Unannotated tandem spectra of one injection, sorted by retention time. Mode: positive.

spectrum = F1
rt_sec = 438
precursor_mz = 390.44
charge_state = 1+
#	Ion m/z	Height
1	390.44	149
2	351.14	34
3	304.04	34
4	241.52	30
5	236.29	99
6	235.29	999
7	218.44	31
8	201.21	43
9	173.54	403
10	159.35	29
11	156.17	266
12	149.17	57
13	130.06	31
14	113.27	28
15	113.23	30
16	108.15	111
17	105.23	32
18	100.21	44
19	92.14	100
20	81.38	33
21	75.12	29
22	74.11	31

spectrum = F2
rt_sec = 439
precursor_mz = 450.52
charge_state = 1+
#	Ion m/z	Height
1	450.53	494
2	419.47	61
3	418.47	326
4	387.65	36
5	267.34	38
6	266.34	65
7	238.91	30
8	236.29	64
9	235.29	999
10	234.28	60
11	173.54	284
12	169.41	34
13	167.24	99
14	147.98	35
15	123.29	33
16	109.26	29
17	102.61	29
18	100.31	33
19	68.55	30
20	67.14	30

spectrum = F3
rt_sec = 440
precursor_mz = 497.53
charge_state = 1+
#	Ion m/z	Height
1	497.53	65
2	412.93	22
3	325.33	37
4	318.85	24
5	299.32	112
6	282.28	231
7	279.88	20
8	275.73	22
9	242.26	37
10	241.10	22
11	199.21	30
12	190.23	65
13	173.54	173
14	157.17	70
15	156.17	999
16	152.97	22
17	108.15	205
18	100.11	27
19	92.14	151
20	84.10	20

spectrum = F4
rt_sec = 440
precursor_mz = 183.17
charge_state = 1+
#	Ion m/z	Height
1	183.37	99
2	173.55	54
3	173.54	100
4	160.13	162
5	155.14	325
6	142.12	601
7	142.10	163
8	137.19	56
9	132.10	521
10	130.28	59
11	126.15	53
12	123.20	126
13	119.09	791
14	114.08	999
15	101.21	67
16	99.14	65
17	91.04	92
18	73.01	225
19	64.48	54
20	59.99	209
21	57.00	132
22	52.55	58

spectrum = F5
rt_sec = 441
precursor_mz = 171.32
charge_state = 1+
#	Ion m/z	Height
1	171.32	999
2	171.23	17
3	149.12	46
4	131.10	25
5	130.29	35
6	130.22	31
7	121.72	17
8	89.16	547
9	83.17	215
10	72.12	793
11	70.13	32
12	59.06	16
13	57.13	22
14	55.11	236

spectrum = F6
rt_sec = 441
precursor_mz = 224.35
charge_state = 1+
#	Ion m/z	Height
1	224.35	999
2	201.17	38
3	183.17	164
4	178.13	35
5	165.22	379
6	160.13	280
7	156.13	46
8	155.14	184
9	142.10	191
10	132.11	289
11	121.18	236
12	119.17	55
13	114.08	618
14	95.14	44
15	93.16	602
16	91.14	99
17	91.04	28
18	79.13	167
19	73.01	51
20	60.14	77
21	58.12	143
22	57.00	40

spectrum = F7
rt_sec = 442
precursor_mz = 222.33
#	Ion m/z	Height
1	222.40	64
2	222.37	46
3	222.33	999
4	181.17	42
5	178.30	379
6	173.54	93
7	163.20	252
8	158.13	84
9	146.85	40
10	141.10	53
11	140.10	155
12	140.06	61
13	135.18	392
14	130.11	53
15	119.17	483
16	118.16	92
17	113.08	65
18	112.08	312
19	107.16	44
20	91.14	318
21	59.13	70
22	58.12	525

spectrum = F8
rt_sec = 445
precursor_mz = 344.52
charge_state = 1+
#	Ion m/z	Height
1	344.52	999
2	304.19	38
3	303.51	36
4	281.15	41
5	250.16	61
6	227.12	152
7	173.54	175
8	101.34	31
9	98.48	35
10	96.14	32
11	88.96	38
12	67.20	35

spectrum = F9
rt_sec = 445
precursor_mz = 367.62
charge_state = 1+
#	Ion m/z	Height
1	327.40	778
2	304.49	192
3	289.69	44
4	264.07	43
5	251.30	49
6	233.27	49
7	231.33	45
8	211.13	44
9	203.02	45
10	197.48	47
11	173.55	92
12	168.30	620
13	158.04	49
14	151.16	44
15	146.85	45
16	138.20	48
17	137.20	999
18	133.23	105
19	117.21	60
20	113.23	48
21	101.16	108
22	89.44	49

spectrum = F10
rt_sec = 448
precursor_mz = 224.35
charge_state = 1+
#	Ion m/z	Height
1	224.35	999
2	201.17	44
3	183.17	193
4	178.13	27
5	165.22	360
6	160.13	321
7	156.13	58
8	155.14	180
9	142.10	225
10	132.11	269
11	121.18	244
12	119.17	35
13	114.08	658
14	95.14	60
15	93.16	596
16	91.14	102
17	91.04	26
18	79.13	215
19	73.01	62
20	60.14	74
21	58.12	138
22	57.00	54

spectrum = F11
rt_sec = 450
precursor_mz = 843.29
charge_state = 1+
#	Ion m/z	Height
1	650.04	92
2	461.23	59
3	456.81	459
4	455.80	999
5	455.77	61
6	391.33	64
7	364.98	61
8	358.06	64
9	353.88	58
10	344.76	54
11	299.48	57
12	280.10	57
13	268.15	55
14	178.80	52
15	174.38	59
16	173.54	676
17	143.78	52
18	136.29	41
19	133.97	43
20	106.73	36
21	103.11	35
22	101.30	36

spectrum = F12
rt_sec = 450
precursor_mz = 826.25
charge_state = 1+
#	Ion m/z	Height
1	718.19	102
2	473.83	114
3	456.81	502
4	455.80	999
5	437.77	128
6	344.74	106
7	343.94	100
8	335.76	98
9	267.54	82
10	213.48	97
11	204.84	88
12	173.55	129
13	173.55	320
14	173.54	137
15	173.53	115
16	146.85	106
17	144.32	74
18	129.65	61
19	119.65	61
20	117.32	68
21	104.97	53
22	97.29	54

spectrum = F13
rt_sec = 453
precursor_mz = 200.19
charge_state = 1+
#	Ion m/z	Height
1	200.19	42
2	177.15	131
3	173.55	32
4	173.54	85
5	159.12	276
6	154.11	185
7	149.12	34
8	138.12	375
9	136.10	43
10	136.08	186
11	129.08	52
12	126.09	62
13	118.08	79
14	115.09	999
15	114.08	42
16	97.06	59
17	95.18	47
18	91.04	67
19	81.15	40
20	74.17	45
21	73.01	98
22	55.99	560

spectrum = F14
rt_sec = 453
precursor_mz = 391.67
#	Ion m/z	Height
1	292.35	656
2	244.34	25
3	228.33	390
4	196.27	23
5	173.54	119
6	167.20	112
7	166.81	21
8	156.17	179
9	154.71	22
10	150.18	58
11	149.17	976
12	137.20	999
13	117.93	21
14	108.15	38
15	92.14	91
16	71.16	99

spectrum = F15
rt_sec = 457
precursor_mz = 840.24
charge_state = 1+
#	Ion m/z	Height
1	665.03	42
2	664.03	43
3	487.82	68
4	470.80	556
5	469.80	999
6	451.77	50
7	451.51	28
8	405.72	35
9	303.48	24
10	271.22	25
11	217.37	44
12	203.58	21
13	189.72	23
14	185.70	21
15	184.51	22
16	178.31	22
17	173.54	321
18	154.97	21
19	131.76	20

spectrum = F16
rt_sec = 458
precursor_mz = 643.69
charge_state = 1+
#	Ion m/z	Height
1	643.69	999
2	489.54	132
3	488.54	507
4	486.52	57
5	463.24	53
6	416.54	62
7	383.76	63
8	373.19	51
9	340.41	140
10	325.41	231
11	324.40	155
12	323.39	110
13	179.90	51
14	173.55	529
15	173.54	351
16	118.46	53
17	109.54	47
18	103.47	55
19	102.25	46
20	98.51	48
21	91.79	57
22	80.14	52

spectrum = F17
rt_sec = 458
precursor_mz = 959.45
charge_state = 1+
#	Ion m/z	Height
1	572.97	999
2	571.97	797
3	461.48	128
4	434.29	99
5	422.77	141
6	356.60	105
7	322.21	98
8	309.90	84
9	249.28	81
10	179.83	73
11	173.56	109
12	173.55	265
13	173.54	434
14	173.52	67
15	163.62	77
16	144.09	83
17	135.75	63
18	119.67	54
19	109.99	49
20	104.03	56
21	97.86	42

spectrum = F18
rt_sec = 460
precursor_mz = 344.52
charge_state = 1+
#	Ion m/z	Height
1	344.52	999
2	304.18	103
3	295.44	51
4	281.15	154
5	250.16	56
6	244.12	58
7	227.12	270
8	184.46	48
9	173.54	340
10	126.21	48
11	122.93	43
12	121.73	47
13	117.36	44
14	100.96	44
15	89.15	60

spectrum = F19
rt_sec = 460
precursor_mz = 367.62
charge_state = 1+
#	Ion m/z	Height
1	327.40	999
2	304.22	75
3	302.20	68
4	278.55	68
5	260.63	65
6	250.13	73
7	233.27	86
8	219.69	72
9	186.33	109
10	175.31	67
11	173.54	212
12	171.37	75
13	169.29	73
14	150.12	65
15	137.20	865
16	124.80	72
17	122.14	66
18	117.21	240
19	101.16	82
20	89.49	84
21	82.88	70
22	63.99	65

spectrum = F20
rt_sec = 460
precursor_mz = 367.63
#	Ion m/z	Height
1	327.40	999
2	304.16	59
3	281.18	83
4	186.33	157
5	173.55	420
6	173.54	271
7	169.57	64
8	169.29	77
9	146.05	60
10	137.20	734
11	127.97	56
12	119.41	54
13	117.21	152
14	109.46	55
15	105.45	56
16	103.80	56
17	101.16	129
18	97.94	62
19	80.74	55
20	65.10	63
21	64.34	53

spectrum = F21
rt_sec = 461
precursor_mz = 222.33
#	Ion m/z	Height
1	222.40	52
2	222.37	47
3	222.33	999
4	181.17	68
5	178.30	408
6	173.54	57
7	163.20	171
8	159.13	34
9	158.44	32
10	158.13	115
11	153.15	96
12	140.10	68
13	135.18	316
14	130.11	98
15	119.17	480
16	118.16	53
17	116.21	34
18	112.08	201
19	107.16	37
20	91.14	317
21	59.13	52
22	58.12	447

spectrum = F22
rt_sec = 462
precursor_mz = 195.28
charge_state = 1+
#	Ion m/z	Height
1	195.32	135
2	195.28	999
3	173.55	36
4	138.20	515
5	136.18	94
6	135.25	36
7	135.18	36
8	133.22	58
9	132.11	52
10	131.11	42
11	114.08	215
12	113.08	75
13	110.18	76
14	110.07	80
15	107.18	35
16	91.14	41
17	91.04	37
18	89.15	438
19	73.01	40
20	72.02	36
21	72.01	55
22	58.12	38

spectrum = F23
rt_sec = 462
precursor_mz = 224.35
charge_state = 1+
#	Ion m/z	Height
1	224.35	999
2	201.17	38
3	183.17	174
4	178.13	34
5	165.22	404
6	160.13	305
7	156.13	43
8	155.14	232
9	142.10	206
10	132.11	308
11	121.18	250
12	119.17	60
13	114.08	665
14	95.14	55
15	93.16	631
16	91.14	101
17	91.04	30
18	79.13	203
19	73.01	59
20	60.14	75
21	58.12	126
22	57.00	36

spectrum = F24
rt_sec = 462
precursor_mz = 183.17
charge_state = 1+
#	Ion m/z	Height
1	183.37	73
2	173.54	46
3	166.48	46
4	160.13	99
5	155.14	86
6	146.85	67
7	142.12	273
8	142.10	180
9	132.10	121
10	123.20	89
11	119.09	755
12	117.49	53
13	114.08	999
14	101.06	188
15	91.04	120
16	76.15	44
17	73.01	117
18	67.82	46
19	63.97	46
20	59.99	214
21	57.00	227
22	53.54	44

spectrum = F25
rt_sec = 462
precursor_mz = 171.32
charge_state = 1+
#	Ion m/z	Height
1	171.32	999
2	161.31	22
3	149.12	34
4	138.21	20
5	131.10	25
6	130.29	51
7	130.22	48
8	114.08	21
9	100.01	21
10	89.16	657
11	86.09	22
12	84.85	19
13	83.17	218
14	77.26	19
15	72.12	859
16	70.13	45
17	61.66	18
18	60.24	20
19	57.13	26
20	55.11	275
21	51.62	19

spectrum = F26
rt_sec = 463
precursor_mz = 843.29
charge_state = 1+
#	Ion m/z	Height
1	456.81	444
2	455.80	631
3	338.23	76
4	309.14	76
5	250.06	67
6	235.98	75
7	235.39	77
8	213.28	69
9	173.54	999
10	165.78	64
11	132.26	54
12	131.56	65
13	119.87	51
14	115.98	54
15	105.32	47
16	92.93	41
17	92.77	42

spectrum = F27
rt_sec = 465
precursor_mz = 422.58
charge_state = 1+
#	Ion m/z	Height
1	317.17	239
2	291.51	271
3	261.56	249
4	207.17	254
5	173.54	999
6	167.67	249
7	149.40	228
8	139.38	262
9	134.86	282
10	124.63	248
11	100.86	245
12	95.62	240
13	67.43	230

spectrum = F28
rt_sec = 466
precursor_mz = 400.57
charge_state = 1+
#	Ion m/z	Height
1	264.39	72
2	248.35	57
3	247.36	98
4	247.34	445
5	246.36	783
6	219.32	38
7	202.29	22
8	201.29	245
9	187.26	52
10	169.23	25
11	138.20	71
12	137.20	999

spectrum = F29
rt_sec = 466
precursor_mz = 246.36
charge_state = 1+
#	Ion m/z	Height
1	246.49	323
2	246.39	89
3	246.36	490
4	230.13	64
5	222.32	66
6	201.29	999
7	197.25	121
8	187.26	223
9	186.25	87
10	183.77	61
11	177.15	529
12	173.55	157
13	169.23	429
14	141.21	276
15	136.08	76
16	133.11	87
17	115.09	301
18	111.36	67
19	99.93	58
20	89.23	60
21	84.13	73
22	57.38	64

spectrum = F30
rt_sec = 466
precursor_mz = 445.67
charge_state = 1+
#	Ion m/z	Height
1	400.57	87
2	264.38	225
3	248.35	25
4	247.36	106
5	247.34	383
6	246.36	999
7	236.07	21
8	229.31	35
9	219.32	21
10	201.29	126
11	187.26	33
12	173.54	126
13	138.20	42
14	137.20	731

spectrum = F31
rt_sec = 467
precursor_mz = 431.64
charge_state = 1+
#	Ion m/z	Height
1	400.57	115
2	264.44	41
3	264.38	251
4	247.36	119
5	247.34	415
6	246.36	999
7	234.91	31
8	215.47	37
9	201.29	143
10	190.52	33
11	185.15	40
12	173.54	111
13	168.80	35
14	138.20	66
15	137.20	862
16	124.32	32
17	122.96	36
18	84.64	30
19	84.61	32
20	67.59	31

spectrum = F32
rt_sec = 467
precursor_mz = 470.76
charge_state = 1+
#	Ion m/z	Height
1	453.72	79
2	435.69	249
3	333.23	48
4	303.48	84
5	265.02	43
6	259.41	115
7	222.85	52
8	216.35	105
9	215.34	999
10	173.54	308
11	171.59	46
12	165.88	43
13	135.27	43
14	131.54	43
15	126.40	52
16	101.32	47
17	101.12	38
18	101.11	42
19	77.91	38
20	73.51	42

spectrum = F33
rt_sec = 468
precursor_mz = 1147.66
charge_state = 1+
#	Ion m/z	Height
1	959.94	59
2	325.43	370
3	319.54	89
4	308.48	70
5	211.07	55
6	194.99	47
7	173.54	999
8	168.18	45
9	166.22	55
10	161.90	43
11	149.62	47
12	145.19	176
13	143.92	42
14	143.42	45
15	122.35	40
16	120.46	36
17	119.69	49

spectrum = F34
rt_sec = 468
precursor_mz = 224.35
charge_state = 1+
#	Ion m/z	Height
1	224.35	999
2	201.17	46
3	183.17	212
4	179.17	31
5	178.13	29
6	165.22	406
7	160.13	369
8	156.13	33
9	155.14	242
10	142.10	227
11	132.11	293
12	121.18	235
13	119.17	46
14	114.08	674
15	95.14	46
16	93.16	611
17	91.14	91
18	79.13	135
19	73.01	68
20	60.14	64
21	58.12	115
22	57.00	47

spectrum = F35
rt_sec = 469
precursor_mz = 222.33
#	Ion m/z	Height
1	222.40	45
2	222.37	59
3	222.33	999
4	178.30	382
5	173.54	63
6	163.20	194
7	158.13	64
8	141.10	64
9	140.10	145
10	135.18	304
11	130.11	59
12	119.17	377
13	118.16	86
14	113.08	76
15	112.08	331
16	107.16	51
17	96.07	54
18	95.97	34
19	91.14	305
20	59.13	69
21	58.12	420
22	55.00	39

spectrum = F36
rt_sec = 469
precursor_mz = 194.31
#	Ion m/z	Height
1	194.31	936
2	194.27	36
3	173.54	43
4	164.07	27
5	154.90	25
6	149.21	111
7	141.56	26
8	135.18	999
9	130.15	60
10	130.11	45
11	112.10	73
12	112.08	111
13	107.16	124
14	102.11	25
15	89.06	31
16	85.99	23
17	71.03	44
18	71.01	57
19	58.77	25
20	58.12	226
21	55.40	26
22	55.30	27

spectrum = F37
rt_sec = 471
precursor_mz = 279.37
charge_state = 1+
#	Ion m/z	Height
1	273.73	117
2	251.57	112
3	233.67	110
4	226.75	110
5	220.28	999
6	219.27	538
7	173.55	476
8	173.54	209
9	146.22	112
10	119.62	95
11	114.29	106
12	111.71	101
13	110.64	97
14	98.60	108
15	76.32	115
16	68.64	124
17	67.11	95
18	64.67	102

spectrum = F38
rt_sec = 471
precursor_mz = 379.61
#	Ion m/z	Height
1	251.34	134
2	250.33	999
3	233.31	80
4	232.31	682
5	204.28	67
6	173.55	299
7	173.54	127
8	170.49	50
9	156.05	51
10	105.14	73
11	102.81	55
12	87.81	52
13	80.01	50
14	62.39	62

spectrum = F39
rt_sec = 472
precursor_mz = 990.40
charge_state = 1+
#	Ion m/z	Height
1	990.40	999
2	829.19	799
3	828.19	762
4	666.98	23
5	665.97	49
6	325.43	29
7	173.55	16
8	173.54	59
9	145.19	25
10	110.16	61
11	110.15	42
12	110.05	22
13	110.04	17

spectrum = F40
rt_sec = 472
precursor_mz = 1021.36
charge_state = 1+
#	Ion m/z	Height
1	860.15	71
2	697.94	446
3	696.93	223
4	577.78	233
5	576.77	290
6	535.73	229
7	534.72	51
8	475.64	70
9	433.59	46
10	432.59	49
11	379.40	271
12	378.40	999
13	360.37	46
14	318.32	87
15	289.29	58
16	288.28	97
17	277.27	163
18	276.27	911
19	273.49	53
20	216.19	97
21	173.55	113
22	173.54	142

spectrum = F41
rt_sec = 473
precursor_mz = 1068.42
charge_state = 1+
#	Ion m/z	Height
1	1023.38	71
2	861.16	999
3	860.16	381
4	698.95	901
5	697.94	702
6	577.80	81
7	576.80	51
8	536.73	736
9	535.73	892
10	476.65	108
11	475.65	164
12	470.64	49
13	469.63	56
14	459.64	42
15	434.60	60
16	433.60	63
17	416.57	49
18	415.57	81
19	379.41	84
20	277.27	61
21	273.49	41
22	173.54	46

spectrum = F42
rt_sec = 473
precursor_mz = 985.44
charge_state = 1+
#	Ion m/z	Height
1	361.61	64
2	360.61	114
3	326.44	283
4	325.43	999
5	320.55	367
6	319.54	775
7	302.52	33
8	301.51	81
9	289.38	70
10	274.50	44
11	273.49	112
12	271.35	51
13	255.46	64
14	173.54	55
15	163.22	170
16	146.20	104
17	145.19	978
18	128.17	36
19	127.16	422
20	109.14	65
21	97.12	155

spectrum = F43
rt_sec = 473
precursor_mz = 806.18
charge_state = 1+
#	Ion m/z	Height
1	481.76	31
2	427.67	35
3	326.44	100
4	325.44	574
5	320.55	228
6	319.54	953
7	301.52	117
8	289.38	60
9	283.49	31
10	274.50	32
11	273.49	137
12	255.46	50
13	163.22	285
14	146.85	36
15	146.20	71
16	145.19	999
17	128.17	34
18	127.16	416
19	109.14	56
20	99.14	41
21	97.12	155
22	91.13	43

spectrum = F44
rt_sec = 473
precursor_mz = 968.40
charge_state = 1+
#	Ion m/z	Height
1	361.61	40
2	360.61	68
3	326.44	173
4	325.44	739
5	325.41	23
6	320.55	235
7	319.54	535
8	301.51	52
9	289.38	54
10	274.50	32
11	273.49	66
12	271.35	37
13	255.46	32
14	164.23	23
15	163.22	176
16	146.20	106
17	145.19	999
18	128.17	21
19	127.16	395
20	109.14	55
21	97.12	166

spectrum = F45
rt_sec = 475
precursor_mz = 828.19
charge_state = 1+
#	Ion m/z	Height
1	667.98	104
2	666.98	580
3	501.42	80
4	413.33	82
5	352.98	83
6	259.77	75
7	217.14	75
8	211.01	68
9	175.17	74
10	173.54	999
11	119.29	54
12	118.05	65
13	114.65	48
14	113.42	58
15	108.67	46
16	102.76	44
17	97.06	41
18	95.68	41
19	89.78	39

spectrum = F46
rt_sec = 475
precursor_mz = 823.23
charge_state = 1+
#	Ion m/z	Height
1	481.76	35
2	361.61	31
3	360.61	127
4	326.44	58
5	325.44	328
6	320.55	263
7	319.54	999
8	302.52	31
9	301.51	127
10	289.38	30
11	274.50	40
12	273.49	117
13	255.46	81
14	173.54	83
15	163.22	90
16	146.20	28
17	145.19	424
18	127.16	183
19	109.14	31
20	97.12	80

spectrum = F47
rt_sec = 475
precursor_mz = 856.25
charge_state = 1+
#	Ion m/z	Height
1	647.22	55
2	504.84	273
3	503.84	449
4	486.81	648
5	485.81	999
6	482.84	53
7	469.79	142
8	468.78	194
9	467.78	338
10	440.85	54
11	405.71	49
12	233.38	162
13	215.36	72
14	191.33	48
15	188.86	46
16	187.33	70
17	186.61	46
18	173.55	505
19	173.54	143
20	173.30	103
21	159.19	59
22	141.16	126

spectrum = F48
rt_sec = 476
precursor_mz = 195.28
#	Ion m/z	Height
1	195.31	187
2	195.28	999
3	190.45	47
4	173.55	93
5	138.20	593
6	136.18	118
7	135.18	72
8	133.22	93
9	114.08	178
10	113.08	103
11	110.07	97
12	102.57	44
13	89.15	400
14	88.88	43
15	58.12	74

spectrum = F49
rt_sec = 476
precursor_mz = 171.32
#	Ion m/z	Height
1	171.32	999
2	151.68	37
3	146.85	46
4	146.84	50
5	131.10	35
6	130.29	61
7	105.96	36
8	89.16	719
9	83.17	215
10	81.68	36
11	74.00	35
12	72.12	865
13	70.29	35
14	70.13	91
15	55.11	266
16	53.56	36
17	52.60	33
18	51.04	31

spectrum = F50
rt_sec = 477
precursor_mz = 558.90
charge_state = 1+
#	Ion m/z	Height
1	558.90	135
2	542.86	36
3	541.86	77
4	524.83	119
5	523.83	197
6	435.69	55
7	347.55	98
8	304.48	49
9	303.48	135
10	302.03	37
11	289.15	37
12	279.37	55
13	260.49	34
14	259.41	136
15	216.35	160
16	215.34	999
17	181.54	39
18	173.55	85
19	133.22	121
20	125.22	34
21	112.03	35
22	89.15	106

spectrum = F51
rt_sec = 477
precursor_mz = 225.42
#	Ion m/z	Height
1	225.42	370
2	225.35	810
3	185.17	102
4	173.54	120
5	166.22	168
6	165.22	106
7	162.13	541
8	144.14	106
9	144.10	225
10	142.10	135
11	141.14	149
12	140.13	134
13	122.19	168
14	118.10	999
15	117.09	286
16	115.08	109
17	114.08	311
18	100.07	174
19	99.06	106
20	94.17	241
21	93.16	206
22	85.04	109

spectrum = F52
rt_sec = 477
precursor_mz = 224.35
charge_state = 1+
#	Ion m/z	Height
1	224.35	999
2	201.17	54
3	183.17	214
4	173.54	39
5	165.22	369
6	160.13	322
7	156.13	55
8	155.14	231
9	142.10	238
10	132.11	312
11	121.18	256
12	119.17	44
13	114.08	655
14	95.14	49
15	93.16	595
16	91.14	96
17	91.04	35
18	79.13	165
19	73.01	73
20	60.14	84
21	58.12	136
22	57.00	36

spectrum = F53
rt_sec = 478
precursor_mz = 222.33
#	Ion m/z	Height
1	222.33	999
2	181.17	63
3	178.30	429
4	173.54	114
5	163.24	47
6	163.20	229
7	158.13	125
8	153.15	92
9	141.10	47
10	140.10	92
11	135.18	354
12	130.11	153
13	119.17	402
14	118.16	107
15	113.08	73
16	112.08	255
17	107.16	44
18	91.14	274
19	75.38	40
20	62.76	39
21	59.13	50
22	58.12	553

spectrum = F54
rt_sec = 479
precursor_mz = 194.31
#	Ion m/z	Height
1	194.31	917
2	176.25	51
3	173.55	88
4	173.54	61
5	149.21	89
6	135.18	999
7	130.15	48
8	130.11	54
9	112.10	45
10	112.08	111
11	110.66	31
12	107.16	125
13	98.03	34
14	95.54	31
15	79.89	35
16	71.57	37
17	71.01	49
18	66.26	34
19	63.63	32
20	58.12	252
21	55.53	35
22	53.41	32

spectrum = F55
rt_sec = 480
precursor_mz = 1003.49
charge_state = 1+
#	Ion m/z	Height
1	987.45	174
2	811.24	143
3	810.23	60
4	669.46	36
5	649.02	70
6	617.00	458
7	616.00	349
8	597.97	39
9	472.82	51
10	471.81	59
11	454.79	834
12	454.76	60
13	453.79	999
14	436.76	43
15	435.76	80
16	408.74	50
17	407.73	83
18	358.25	36
19	305.00	40
20	216.75	40
21	189.35	44
22	173.54	495

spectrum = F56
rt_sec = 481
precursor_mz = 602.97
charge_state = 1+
#	Ion m/z	Height
1	602.97	126
2	586.93	45
3	585.93	44
4	568.91	51
5	567.90	262
6	435.69	36
7	391.62	48
8	348.55	40
9	347.55	57
10	324.80	36
11	309.65	36
12	304.48	36
13	303.48	226
14	260.41	55
15	259.41	215
16	216.35	169
17	215.34	999
18	173.54	330
19	133.22	88
20	111.52	36
21	89.15	156
22	82.62	36

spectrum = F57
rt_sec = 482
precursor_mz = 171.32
#	Ion m/z	Height
1	171.32	999
2	155.84	27
3	149.12	67
4	130.29	66
5	115.04	30
6	102.45	26
7	89.73	25
8	89.16	635
9	86.47	26
10	84.86	35
11	83.17	204
12	72.12	793
13	71.93	25
14	70.13	52
15	61.86	30
16	57.13	31
17	55.47	24
18	55.11	240

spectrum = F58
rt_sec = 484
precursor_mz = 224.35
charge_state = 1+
#	Ion m/z	Height
1	224.35	999
2	201.17	48
3	183.17	204
4	178.13	30
5	165.22	351
6	160.13	326
7	156.13	60
8	155.14	236
9	142.10	210
10	132.10	284
11	121.18	225
12	119.17	59
13	114.08	647
14	95.14	51
15	93.16	545
16	91.14	110
17	91.04	29
18	79.13	154
19	73.01	91
20	60.14	64
21	58.12	121
22	57.00	56

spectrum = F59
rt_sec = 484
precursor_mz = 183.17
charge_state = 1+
#	Ion m/z	Height
1	183.37	96
2	173.54	70
3	160.13	61
4	155.14	116
5	142.12	350
6	142.10	190
7	134.30	51
8	132.11	188
9	131.33	55
10	120.24	50
11	119.09	678
12	118.95	59
13	114.08	999
14	101.06	195
15	91.04	64
16	73.01	67
17	71.77	50
18	64.74	52
19	59.99	219
20	57.00	218
21	56.28	51
22	51.88	50

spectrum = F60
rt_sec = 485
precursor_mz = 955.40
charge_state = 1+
#	Ion m/z	Height
1	846.23	67
2	797.81	86
3	742.49	72
4	433.87	75
5	331.05	69
6	326.44	144
7	325.43	243
8	320.55	316
9	319.54	502
10	296.40	133
11	295.39	312
12	220.21	66
13	217.78	70
14	193.82	63
15	173.54	999
16	163.22	87
17	146.20	84
18	145.19	387
19	128.17	57
20	127.16	135
21	115.15	165
22	97.12	133

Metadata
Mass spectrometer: Orbitrap ID-X
Study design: Interlaboratory comparison of LC-MS analysis of marine dissolved organic matter and algal extracts. Samples include algal extracts (A), a mixture (M), and dilutions/mixtures thereof, with blanks and QC mixes measured in triplicate in positive mode.
Method: Orbitrap ID-X, positive mode, MS2
Run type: pooled QC
Data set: DOM Interlab-LCMS 2021 - lab13
